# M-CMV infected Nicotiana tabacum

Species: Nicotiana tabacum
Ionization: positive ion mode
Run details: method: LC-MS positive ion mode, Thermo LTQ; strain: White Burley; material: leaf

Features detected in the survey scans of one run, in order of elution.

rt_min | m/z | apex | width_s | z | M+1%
0.63 | 343.0 | 2.0e4 | 3 | - | -
0.63 | 445.0 | 1.9e4 | 3 | - | -
0.63 | 780.0 | 1.7e4 | 3 | - | -
0.63 | 787.8 | 1.3e4 | 7 | - | -
0.63 | 786.6 | 1.3e4 | 2 | - | -
0.64 | 296.9 | 6.0e4 | 1 | - | -
0.64 | 213.1 | 6.0e4 | 1 | - | -
0.64 | 632.7 | 5.0e4 | 1 | - | -
0.64 | 177.2 | 4.9e4 | 1 | - | -
0.64 | 381.1 | 4.9e4 | 1 | - | -
0.64 | 718.7 | 4.0e4 | 2 | 1 | 33
0.64 | 800.5 | 3.2e4 | 2 | - | -
0.64 | 802.5 | 3.1e4 | 2 | - | -
0.64 | 634.7 | 2.9e4 | 1 | - | -
0.64 | 672.7 | 2.0e4 | 3 | - | -
0.64 | 671.6 | 1.7e4 | 3 | - | -
0.64 | 870.4 | 1.7e4 | 2 | 1 | 67
0.64 | 434.0 | 1.6e4 | 1 | - | -
0.64 | 884.7 | 1.6e4 | 1 | - | -
0.64 | 744.7 | 1.6e4 | 8 | - | -
0.64 | 888.2 | 1.5e4 | 2 | - | -
0.64 | 298.9 | 1.5e4 | 4 | - | -
0.64 | 919.7 | 1.4e4 | 2 | - | -
0.64 | 449.0 | 1.4e4 | 4 | - | -
0.64 | 618.9 | 1.3e4 | 4 | - | -
0.64 | 380.2 | 7.1e4 | 2 | - | -
0.64 | 182.1 | 6.3e4 | 1 | - | -
0.64 | 325.3 | 6.3e4 | 2 | 1 | 19
0.64 | 342.2 | 5.0e4 | 2 | - | -
0.64 | 211.0 | 3.5e4 | 2 | - | -
0.64 | 245.2 | 2.4e4 | 2 | - | -
0.64 | 549.8 | 2.2e4 | 3 | - | -
0.64 | 385.1 | 2.1e4 | 3 | - | -
0.64 | 418.2 | 2.1e4 | 1 | - | -
0.64 | 301.1 | 2.1e4 | 3 | - | -
0.64 | 937.6 | 1.9e4 | 2 | - | -
0.64 | 890.7 | 1.9e4 | 3 | - | -
0.64 | 194.0 | 1.7e4 | 1 | - | -
0.64 | 910.0 | 1.6e4 | 2 | - | -
0.64 | 701.3 | 1.6e4 | 1 | - | -
0.64 | 974.5 | 1.5e4 | 2 | - | -
0.64 | 981.1 | 1.4e4 | 2 | 1 | 43
0.64 | 547.9 | 1.4e4 | 3 | - | -
0.64 | 831.8 | 1.4e4 | 2 | - | -
0.64 | 703.8 | 1.3e4 | 4 | - | -
0.64 | 729.8 | 1.3e4 | 2 | - | -
0.65 | 264.4 | 6.0e4 | 3 | - | -
0.65 | 156.1 | 3.3e4 | 1 | - | -
0.65 | 222.2 | 2.1e4 | 1 | - | -
0.65 | 952.2 | 1.4e4 | 1 | - | -
0.65 | 130.1 | 4.8e4 | 2 | - | -
0.65 | 390.8 | 3.9e4 | 1 | - | -
0.65 | 428.9 | 1.7e4 | 3 | 1 | 29
0.66 | 250.1 | 2.9e4 | 3 | - | -
0.67 | 84.0 | 5.9e4 | 2 | - | -
0.67 | 306.4 | 5.7e4 | 2 | - | -
0.67 | 321.0 | 4.5e4 | 2 | 1 | 16
0.67 | 334.0 | 3.8e4 | 2 | - | -
0.67 | 284.1 | 3.2e4 | 2 | - | -
0.67 | 299.6 | 2.3e4 | 2 | - | -
0.67 | 320.1 | 2.2e4 | 2 | - | -
0.67 | 87.0 | 1.9e4 | 3 | - | -
0.67 | 314.0 | 1.7e4 | 4 | - | -
0.67 | 246.3 | 1.6e4 | 3 | - | -
0.67 | 86.0 | 1.5e4 | 2 | - | -
0.67 | 355.2 | 1.5e4 | 3 | - | -
0.68 | 286.1 | 6.2e4 | 3 | - | -
0.68 | 89.0 | 6.2e4 | 28 | - | -
0.68 | 338.2 | 4.7e4 | 2 | - | -
0.68 | 152.1 | 4.4e4 | 3 | - | -
0.68 | 375.0 | 4.0e4 | 2 | 1 | 14
0.68 | 490.1 | 2.5e4 | 2 | 1 | 18
0.68 | 327.9 | 2.5e4 | 2 | - | -
0.68 | 331.4 | 2.1e4 | 3 | - | -
0.68 | 223.1 | 1.9e4 | 4 | - | -
0.68 | 327.3 | 1.6e4 | 3 | - | -
0.68 | 290.0 | 1.4e4 | 2 | - | -
0.68 | 285.1 | 1.4e4 | 4 | - | -
0.69 | 356.2 | 5.3e4 | 3 | - | -
0.69 | 151.1 | 3.7e4 | 6 | - | -
0.69 | 300.1 | 3.5e4 | 2 | 1 | 27
0.69 | 349.3 | 3.3e4 | 3 | - | -
0.69 | 183.2 | 2.1e4 | 3 | - | -
0.69 | 258.2 | 2.0e4 | 3 | - | -
0.69 | 343.2 | 2.0e4 | 3 | 1 | 37
0.69 | 141.2 | 1.5e4 | 2 | - | -
0.69 | 166.1 | 7.0e4 | 2 | - | -
0.69 | 85.0 | 6.7e4 | 2 | - | -
0.69 | 127.1 | 6.5e4 | 3 | - | -
0.69 | 367.2 | 6.5e4 | 2 | 1 | 21
0.69 | 360.2 | 6.4e4 | 3 | - | -
0.69 | 114.1 | 6.1e4 | 2 | - | -
0.69 | 97.0 | 5.2e4 | 2 | - | -
0.69 | 115.1 | 2.7e4 | 4 | - | -
0.69 | 261.0 | 2.5e4 | 4 | - | -
0.69 | 252.2 | 1.9e4 | 2 | - | -
0.69 | 289.1 | 1.9e4 | 3 | - | -
0.69 | 214.1 | 1.9e4 | 4 | - | -
0.69 | 248.1 | 1.5e4 | 3 | - | -
0.69 | 337.2 | 1.3e4 | 4 | - | -
0.70 | 342.1 | 5.1e4 | 2 | - | -
0.70 | 153.1 | 3.9e4 | 3 | - | -
0.70 | 182.1 | 3.4e4 | 4 | - | -
0.70 | 228.1 | 3.3e4 | 4 | - | -
0.70 | 249.1 | 3.0e4 | 3 | - | -
0.70 | 88.1 | 2.5e4 | 25 | - | -
0.70 | 336.2 | 2.4e4 | 4 | - | -
0.70 | 220.2 | 2.1e4 | 3 | - | -
0.70 | 262.2 | 1.7e4 | 3 | - | -
0.71 | 100.1 | 4.9e4 | 3 | - | -
0.71 | 159.1 | 3.6e4 | 3 | - | -
0.71 | 113.1 | 2.1e4 | 30 | - | -
0.71 | 298.2 | 1.9e4 | 2 | - | -
0.71 | 270.2 | 1.5e4 | 2 | - | -
0.71 | 247.2 | 1.4e4 | 4 | - | -
0.72 | 129.1 | 7.6e4 | 2 | - | -
0.72 | 222.1 | 4.8e4 | 2 | - | -
0.72 | 269.1 | 4.2e4 | 2 | - | -
0.72 | 101.0 | 4.0e4 | 28 | - | -
0.72 | 146.1 | 3.6e4 | 3 | - | -
0.72 | 143.1 | 2.1e4 | 30 | - | -
0.72 | 256.1 | 2.5e4 | 3 | - | -
0.73 | 161.1 | 4.8e4 | 2 | - | -
0.73 | 132.1 | 4.3e4 | 2 | - | -
0.73 | 296.1 | 1.3e4 | 7 | - | -
0.73 | 111.0 | 1.8e4 | 5 | - | -
0.74 | 373.4 | 4.9e4 | 4 | - | -
0.74 | 393.8 | 1.5e4 | 2 | - | -
0.75 | 230.3 | 4.1e4 | 3 | - | -
0.75 | 394.1 | 1.9e4 | 3 | 1 | 36
0.75 | 234.1 | 1.5e4 | 2 | - | -
0.75 | 308.0 | 7.6e4 | 2 | - | -
0.75 | 850.0 | 6.1e4 | 2 | 1 | 39
0.75 | 340.0 | 1.9e4 | 2 | - | -
0.75 | 384.1 | 1.4e4 | 2 | - | -
0.76 | 385.1 | 1.9e4 | 4 | - | -
0.76 | 251.2 | 1.9e4 | 4 | - | -
0.76 | 269.1 | 1.7e4 | 4 | - | -
0.76 | 492.2 | 1.5e4 | 3 | 1 | 16
0.77 | 255.1 | 4.2e4 | 3 | - | -
0.77 | 99.0 | 3.5e4 | 9 | - | -
0.77 | 416.4 | 2.3e4 | 4 | - | -
0.77 | 439.4 | 1.4e4 | 2 | 1 | 22
0.77 | 125.1 | 1.4e4 | 7 | - | -
0.78 | 336.2 | 2.2e4 | 2 | - | -
0.79 | 104.0 | 6.4e4 | 2 | - | -
0.79 | 224.3 | 3.5e4 | 4 | - | -
0.80 | 184.1 | 5.9e4 | 2 | - | -
0.80 | 274.2 | 3.9e4 | 3 | 1 | 28
0.80 | 401.1 | 1.8e4 | 1 | - | -
0.80 | 401.9 | 1.7e4 | 2 | 1 | 24
0.80 | 302.2 | 1.3e4 | 3 | - | -
0.81 | 248.0 | 2.1e4 | 1 | - | -
0.81 | 240.1 | 2.1e4 | 2 | - | -
0.81 | 249.2 | 1.6e4 | 2 | - | -
0.82 | 517.1 | 2.2e4 | 2 | - | -
0.82 | 685.0 | 1.9e4 | 3 | 1 | 34
0.82 | 365.3 | 1.9e4 | 4 | - | -
0.82 | 343.1 | 7.0e4 | 2 | - | -
0.82 | 195.0 | 5.9e4 | 2 | - | -
0.82 | 127.0 | 5.4e4 | 3 | - | -
0.82 | 342.2 | 4.2e4 | 2 | - | -
0.82 | 289.2 | 2.6e4 | 2 | - | -
0.82 | 97.0 | 2.3e4 | 2 | - | -
0.82 | 683.7 | 1.4e4 | 2 | - | -
0.82 | 504.2 | 1.4e4 | 2 | - | -
0.83 | 85.0 | 4.6e4 | 4 | - | -
0.83 | 278.5 | 3.9e4 | 6 | - | -
0.83 | 676.8 | 3.9e4 | 2 | - | -
0.83 | 123.1 | 2.3e4 | 5 | - | -
0.84 | 738.1 | 3.5e4 | 3 | 1 | 33
0.84 | 246.3 | 3.2e4 | 5 | - | -
0.84 | 115.1 | 1.9e4 | 22 | - | -
0.84 | 521.5 | 1.8e4 | 2 | - | -
0.85 | 264.2 | 5.0e4 | 2 | 1 | 25
0.85 | 244.3 | 3.6e4 | 2 | - | -
0.85 | 380.1 | 1.5e4 | 2 | - | -
0.86 | 272.2 | 7.6e4 | 2 | 1 | 13
0.86 | 182.1 | 3.3e4 | 4 | - | -
0.86 | 247.3 | 2.8e4 | 4 | - | -
0.86 | 138.1 | 2.1e4 | 2 | - | -
0.87 | 172.1 | 7.3e4 | 2 | - | -
0.87 | 206.2 | 5.2e4 | 4 | - | -
0.87 | 247.9 | 6.6e4 | 3 | - | -
0.87 | 293.2 | 2.4e4 | 3 | - | -
0.87 | 212.1 | 2.1e4 | 2 | - | -
0.87 | 344.2 | 1.9e4 | 2 | - | -
0.87 | 173.1 | 1.9e4 | 4 | - | -
0.87 | 228.1 | 1.7e4 | 2 | - | -
0.87 | 240.1 | 1.4e4 | 3 | - | -
0.87 | 464.1 | 1.4e4 | 2 | - | -
0.88 | 133.0 | 7.3e4 | 5 | - | -
0.88 | 256.2 | 6.6e4 | 2 | 1 | 22
0.88 | 249.1 | 5.1e4 | 2 | 1 | 26
0.88 | 245.2 | 1.8e4 | 3 | - | -
0.88 | 236.2 | 1.6e4 | 2 | - | -
0.89 | 167.0 | 4.3e4 | 3 | - | -
0.89 | 203.1 | 2.7e4 | 2 | - | -
0.89 | 436.8 | 2.4e4 | 3 | 1 | 22
0.90 | 369.1 | 5.8e4 | 2 | 1 | 26
0.90 | 244.2 | 5.4e4 | 2 | - | -
0.90 | 209.0 | 3.7e4 | 2 | - | -
0.90 | 157.0 | 2.9e4 | 4 | - | -
0.90 | 270.1 | 2.0e4 | 2 | - | -
0.90 | 192.1 | 2.0e4 | 4 | - | -
0.90 | 610.2 | 3.3e4 | 2 | 1 | 26
0.90 | 278.5 | 2.5e4 | 2 | - | -
0.90 | 220.0 | 1.3e4 | 3 | - | -
0.91 | 132.2 | 3.5e4 | 2 | - | -
0.91 | 413.9 | 2.2e4 | 2 | 1 | 21
0.91 | 624.2 | 1.8e4 | 2 | 1 | 34
0.92 | 522.1 | 2.6e4 | 2 | 1 | 20
0.92 | 316.1 | 1.3e4 | 2 | - | -
0.93 | 164.1 | 4.0e4 | 2 | - | -
0.94 | 212.1 | 5.1e4 | 2 | - | -
0.94 | 341.3 | 3.7e4 | 3 | 1 | 28
0.94 | 263.2 | 2.3e4 | 4 | - | -
0.94 | 284.2 | 1.6e4 | 3 | - | -
0.95 | 487.1 | 2.1e4 | 2 | - | -
0.95 | 235.1 | 2.7e4 | 2 | - | -
0.95 | 396.2 | 2.3e4 | 2 | 1 | 32
0.95 | 477.4 | 2.1e4 | 2 | 1 | 32
0.95 | 395.3 | 2.0e4 | 2 | - | -
0.95 | 191.1 | 1.5e4 | 2 | - | -
0.95 | 234.1 | 1.4e4 | 13 | - | -
0.96 | 400.1 | 5.0e4 | 2 | 1 | 18
0.97 | 220.1 | 4.9e4 | 2 | 1 | 24
0.97 | 233.1 | 1.9e4 | 2 | - | -
0.97 | 91.0 | 3.4e4 | 31 | - | -
0.98 | 484.3 | 3.8e4 | 2 | 1 | 21
0.99 | 208.1 | 4.3e4 | 3 | - | -
0.99 | 174.1 | 3.5e4 | 3 | - | -
0.99 | 186.1 | 3.4e4 | 27 | - | -
0.99 | 219.1 | 4.6e4 | 3 | - | -
0.99 | 217.1 | 2.7e4 | 3 | - | -
0.99 | 86.0 | 2.0e4 | 2 | - | -
1.00 | 346.1 | 4.5e4 | 2 | 1 | 19
1.00 | 280.1 | 3.3e4 | 24 | - | -
1.00 | 522.0 | 1.9e4 | 3 | 1 | 24
1.02 | 192.2 | 6.1e4 | 2 | - | -
1.02 | 204.2 | 4.4e4 | 4 | - | -
1.02 | 189.1 | 1.6e4 | 3 | - | -
1.02 | 134.1 | 1.3e4 | 9 | - | -
1.03 | 253.2 | 1.5e4 | 3 | - | -
1.05 | 128.1 | 1.8e4 | 2 | - | -
1.05 | 87.0 | 1.6e4 | 3 | - | -
1.05 | 238.2 | 3.4e4 | 4 | 1 | 20
1.06 | 222.0 | 3.8e4 | 2 | - | -
1.06 | 206.3 | 3.8e4 | 2 | - | -
1.06 | 427.0 | 3.6e4 | 3 | 1 | 29
1.06 | 430.1 | 1.4e4 | 3 | - | -
1.08 | 243.0 | 2.1e4 | 2 | - | -
1.08 | 447.9 | 1.5e4 | 2 | - | -
1.08 | 338.3 | 3.3e4 | 2 | - | -
1.09 | 120.4 | 2.7e4 | 3 | - | -
1.10 | 142.2 | 3.2e4 | 2 | - | -
1.10 | 208.1 | 2.0e4 | 3 | - | -
1.10 | 284.2 | 1.5e4 | 4 | - | -
1.10 | 295.1 | 1.4e4 | 2 | - | -
1.10 | 451.0 | 1.6e4 | 2 | - | -
1.11 | 107.0 | 4.1e4 | 2 | - | -
1.11 | 510.0 | 3.9e4 | 3 | 1 | 30
1.11 | 225.9 | 3.8e4 | 2 | - | -
1.11 | 662.1 | 2.7e4 | 3 | 1 | 36
1.11 | 430.4 | 2.5e4 | 2 | - | -
1.11 | 175.1 | 1.8e4 | 3 | - | -
1.11 | 608.0 | 1.8e4 | 3 | 1 | 33
1.11 | 225.2 | 1.7e4 | 3 | - | -
1.11 | 449.1 | 1.6e4 | 2 | 1 | 21
1.11 | 402.2 | 1.5e4 | 3 | - | -
1.11 | 237.0 | 1.4e4 | 3 | - | -
1.12 | 415.0 | 6.3e4 | 2 | - | -
1.12 | 431.1 | 3.5e4 | 3 | 1 | 32
1.12 | 169.1 | 2.9e4 | 5 | - | -
1.12 | 657.2 | 2.7e4 | 1 | 1 | 24
1.12 | 303.4 | 1.4e4 | 3 | - | -
1.13 | 263.2 | 2.2e4 | 3 | - | -
1.13 | 215.2 | 5.0e4 | 2 | - | -
1.13 | 114.1 | 3.7e4 | 2 | - | -
1.14 | 456.9 | 1.7e4 | 2 | - | -
1.14 | 358.1 | 1.3e4 | 3 | 1 | 39
1.15 | 340.9 | 2.3e4 | 2 | - | -
1.15 | 286.3 | 1.6e4 | 3 | - | -
1.15 | 517.6 | 1.4e4 | 3 | - | -
1.15 | 342.1 | 1.3e4 | 2 | - | -
1.15 | 132.2 | 3.2e4 | 2 | - | -
1.15 | 322.5 | 2.8e4 | 2 | - | -
1.15 | 106.1 | 2.2e4 | 2 | - | -
1.15 | 624.1 | 1.9e4 | 2 | - | -
1.15 | 469.9 | 1.5e4 | 3 | - | -
1.15 | 360.0 | 1.5e4 | 1 | - | -
1.16 | 423.3 | 6.9e4 | 2 | 1 | 23
1.16 | 235.7 | 6.4e4 | 3 | - | -
1.16 | 589.0 | 5.3e4 | 2 | - | -
1.16 | 286.1 | 1.3e4 | 4 | - | -
1.17 | 197.3 | 2.1e4 | 5 | - | -
1.17 | 306.1 | 1.6e4 | 3 | - | -
1.17 | 440.9 | 5.6e4 | 3 | 1 | 36
1.17 | 314.1 | 2.5e4 | 3 | - | -
1.17 | 591.0 | 1.4e4 | 5 | 1 | 40
1.20 | 360.6 | 4.9e4 | 3 | - | -
1.20 | 515.4 | 3.5e4 | 2 | - | -
1.23 | 323.2 | 2.2e4 | 4 | - | -
1.23 | 237.0 | 2.2e4 | 6 | - | -
1.24 | 110.9 | 2.0e4 | 8 | - | -
1.24 | 323.8 | 2.8e4 | 2 | - | -
1.25 | 144.1 | 6.0e4 | 2 | - | -
1.25 | 170.1 | 2.9e4 | 4 | - | -
1.25 | 236.0 | 1.9e4 | 5 | - | -
1.25 | 80.2 | 1.8e4 | 2 | - | -
1.25 | 190.1 | 1.7e4 | 4 | - | -
1.26 | 193.1 | 2.1e4 | 8 | - | -
1.26 | 172.1 | 4.8e4 | 4 | - | -
1.26 | 522.1 | 2.3e4 | 3 | 1 | 25
1.26 | 352.3 | 1.9e4 | 2 | - | -
1.26 | 110.4 | 1.8e4 | 3 | - | -
1.26 | 441.2 | 1.5e4 | 4 | - | -
1.26 | 664.2 | 1.5e4 | 1 | - | -
1.26 | 137.1 | 1.4e4 | 6 | - | -
1.27 | 438.1 | 2.5e4 | 3 | - | -
1.27 | 439.2 | 2.3e4 | 1 | - | -
1.27 | 376.0 | 1.8e4 | 4 | - | -
1.27 | 450.0 | 1.7e4 | 3 | 1 | 31
1.28 | 316.0 | 7.3e4 | 3 | 1 | 16
1.28 | 160.3 | 5.5e4 | 8 | - | -
1.28 | 227.1 | 2.5e4 | 3 | - | -
1.29 | 324.0 | 3.0e4 | 3 | - | -
1.30 | 341.1 | 3.3e4 | 2 | - | -
1.30 | 245.2 | 4.5e4 | 3 | 1 | 27
1.30 | 340.4 | 2.2e4 | 4 | - | -
1.30 | 338.4 | 1.3e4 | 3 | - | -
1.31 | 233.8 | 6.6e4 | 2 | 1 | 19
1.31 | 338.9 | 4.3e4 | 2 | - | -
1.31 | 322.8 | 2.4e4 | 2 | - | -
1.31 | 439.0 | 4.7e4 | 2 | 1 | 28
1.31 | 321.9 | 3.6e4 | 2 | - | -
1.31 | 321.1 | 3.0e4 | 2 | - | -
1.31 | 267.0 | 2.5e4 | 2 | - | -
1.32 | 206.1 | 6.4e4 | 2 | - | -
1.32 | 107.1 | 3.0e4 | 3 | - | -
1.32 | 366.0 | 2.3e4 | 5 | - | -
1.32 | 290.1 | 2.0e4 | 2 | - | -
1.32 | 286.2 | 1.4e4 | 9 | - | -
1.33 | 221.2 | 4.9e4 | 2 | - | -
1.33 | 413.3 | 2.9e4 | 1 | - | -
1.33 | 94.0 | 1.8e4 | 2 | - | -
1.33 | 259.2 | 1.7e4 | 2 | - | -
1.33 | 152.1 | 1.7e4 | 4 | - | -
1.33 | 288.1 | 1.7e4 | 3 | - | -
1.33 | 274.2 | 3.9e4 | 3 | - | -
1.33 | 346.3 | 2.4e4 | 2 | - | -
1.33 | 177.1 | 2.3e4 | 2 | - | -
1.33 | 148.1 | 2.0e4 | 8 | - | -
1.34 | 96.2 | 5.7e4 | 5 | - | -
1.34 | 315.1 | 1.7e4 | 2 | - | -
1.35 | 509.1 | 3.7e4 | 2 | 1 | 28
1.35 | 459.4 | 2.3e4 | 1 | - | -
1.35 | 312.2 | 2.0e4 | 1 | - | -
1.35 | 249.2 | 1.8e4 | 2 | - | -
1.35 | 460.3 | 1.5e4 | 2 | - | -
1.35 | 270.2 | 4.8e4 | 1 | - | -
1.35 | 416.0 | 3.8e4 | 1 | 1 | 34
1.35 | 477.2 | 3.6e4 | 1 | 1 | 20
1.35 | 121.0 | 3.1e4 | 2 | - | -
1.35 | 211.0 | 2.4e4 | 2 | - | -
1.35 | 366.3 | 1.9e4 | 2 | - | -
1.35 | 795.1 | 1.8e4 | 1 | 1 | 20
1.35 | 470.1 | 1.7e4 | 2 | 1 | 28
1.35 | 275.2 | 1.7e4 | 4 | 1 | 30
1.35 | 271.2 | 1.6e4 | 2 | - | -
1.35 | 317.1 | 1.5e4 | 3 | - | -
1.35 | 610.3 | 1.4e4 | 2 | 1 | 40
1.36 | 208.2 | 2.7e4 | 2 | - | -
1.36 | 319.2 | 2.0e4 | 2 | - | -
1.36 | 318.2 | 1.9e4 | 1 | - | -
1.36 | 389.9 | 1.8e4 | 3 | - | -
1.36 | 189.2 | 1.7e4 | 3 | - | -
1.36 | 343.0 | 1.7e4 | 1 | - | -
1.36 | 378.1 | 1.6e4 | 3 | 1 | 36
1.37 | 363.0 | 1.4e4 | 2 | - | -
1.37 | 300.2 | 1.4e4 | 4 | - | -
1.37 | 375.2 | 2.2e4 | 2 | - | -
1.37 | 142.1 | 2.0e4 | 2 | - | -
1.38 | 190.1 | 5.7e4 | 2 | - | -
1.38 | 430.1 | 2.8e4 | 2 | 1 | 16
1.38 | 82.8 | 1.8e4 | 11 | - | -
1.38 | 191.1 | 1.4e4 | 2 | - | -
1.39 | 267.1 | 5.8e4 | 2 | - | -
1.39 | 261.9 | 4.4e4 | 1 | - | -
1.39 | 177.1 | 4.1e4 | 2 | - | -
1.39 | 113.0 | 3.4e4 | 2 | - | -
1.39 | 307.3 | 3.4e4 | 4 | - | -
1.39 | 174.1 | 2.6e4 | 4 | - | -
1.39 | 511.0 | 2.3e4 | 2 | 1 | 21
1.39 | 543.3 | 1.5e4 | 2 | - | -
1.39 | 613.3 | 1.7e4 | 3 | 1 | 49
1.39 | 248.1 | 1.3e4 | 3 | - | -
1.40 | 193.0 | 6.3e4 | 2 | - | -
1.40 | 324.8 | 5.3e4 | 2 | - | -
1.40 | 176.1 | 4.0e4 | 2 | - | -
